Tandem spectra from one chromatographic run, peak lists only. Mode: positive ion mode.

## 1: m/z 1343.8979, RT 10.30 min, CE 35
{"mz": [1313.1089], "rel": [100]}

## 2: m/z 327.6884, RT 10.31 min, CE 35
{"mz": [132.9962, 152.9807, 153.8296, 174.9357, 176.8793, 182.7844, 213.0218, 214.0055, 215.0850, 228.1659, 228.9454, 233.1493, 233.8060, 244.9997, 249.2077, 251.0645, 251.9872, 253.0421, 268.2439, 269.0149, 270.0685, 271.2442, 281.2029, 282.1787, 283.1278, 284.1824, 286.0956, 286.9424, 288.9135, 291.0217, 299.3551, 309.1124, 310.2367, 312.2401, 312.9232, 315.1980], "rel": [8, 16, 6, 22, 6, 5, 8, 7, 33, 27, 15, 37, 5, 6, 7, 100, 8, 8, 3, 11, 8, 10, 28, 16, 22, 7, 60, 23, 5, 5, 18, 80, 55, 8, 5, 5]}

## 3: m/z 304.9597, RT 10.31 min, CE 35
{"mz": [203.1050, 245.0973, 258.2070, 258.9977, 263.2722, 263.9131, 281.0104, 284.0744, 287.1487, 293.2072], "rel": [19, 2, 3, 8, 22, 100, 4, 5, 5, 5]}

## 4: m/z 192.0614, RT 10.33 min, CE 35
{"mz": [136.0843, 145.9143, 149.8681, 150.9048, 156.1100, 163.9829, 171.1386, 171.7900, 174.0295, 176.8366, 179.7784, 182.8170], "rel": [4, 4, 55, 100, 9, 20, 14, 2, 16, 12, 11, 4]}

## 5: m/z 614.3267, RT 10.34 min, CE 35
{"mz": [232.8278, 413.8558, 484.7952, 492.2639, 540.1339, 568.1650, 568.9218, 569.5964, 570.3387, 573.5526, 583.5143, 585.0385, 585.7493, 590.9777, 597.2239, 598.3629, 600.0413, 609.9075, 611.9982], "rel": [5, 7, 7, 12, 17, 32, 19, 4, 14, 14, 100, 6, 25, 15, 24, 31, 52, 18, 12]}

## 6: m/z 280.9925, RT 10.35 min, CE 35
{"mz": [205.0742, 215.1404, 235.0279, 237.0698, 239.2902, 239.9336, 245.1230, 253.1499, 257.1663, 257.9775, 259.8560, 262.1671, 263.0012, 265.2362], "rel": [2, 2, 3, 4, 18, 100, 2, 3, 8, 8, 2, 10, 16, 7]}

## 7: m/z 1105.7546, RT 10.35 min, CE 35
{"mz": [1060.8186, 1075.8563, 1088.6185, 1103.7401], "rel": [90, 76, 96, 100]}

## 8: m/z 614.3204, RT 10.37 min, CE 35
{"mz": [230.9994, 431.1276, 540.9708, 561.0911, 568.1298, 568.7662, 573.1043, 578.1257, 586.4426, 590.9647, 592.2352, 595.2446, 596.1066, 597.0439, 598.4085, 600.3108, 602.3010, 605.8361, 610.9440], "rel": [12, 49, 20, 56, 57, 65, 22, 29, 41, 82, 66, 41, 54, 15, 61, 100, 26, 40, 47]}

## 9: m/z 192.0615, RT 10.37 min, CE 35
{"mz": [78.9955, 119.1333, 135.9996, 145.9380, 148.0246, 149.9067, 150.9382, 156.1678, 164.0280, 169.0883, 173.9704, 176.8840, 179.9356, 183.1286], "rel": [2, 2, 5, 3, 5, 39, 100, 14, 6, 3, 9, 13, 10, 6]}

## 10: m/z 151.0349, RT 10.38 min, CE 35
{"mz": [109.9052, 127.9418], "rel": [100, 6]}

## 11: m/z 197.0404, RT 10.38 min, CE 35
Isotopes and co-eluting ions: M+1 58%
{"mz": [95.1050, 105.0319, 111.1022, 118.9120, 123.0571, 138.0841, 139.0127, 141.0621, 150.9294, 154.9607, 155.9321, 161.1887, 168.9978, 175.9950, 178.1617, 179.0510, 185.1013], "rel": [4, 7, 2, 4, 3, 2, 13, 3, 100, 7, 45, 3, 5, 15, 4, 22, 9]}

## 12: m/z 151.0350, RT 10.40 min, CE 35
{"mz": [109.9112, 127.8629], "rel": [100, 5]}

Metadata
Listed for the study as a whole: Petroselinum crispum, blank sample
Instrument: LTQ-FT (Thermo Fisher Scientific)
This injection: tissue: shoot; treatment: cultivation shelf grown; cultivar: Paramount; organism: Petroselinum crispum
Title: LC-MS analysis of parsley
Accession: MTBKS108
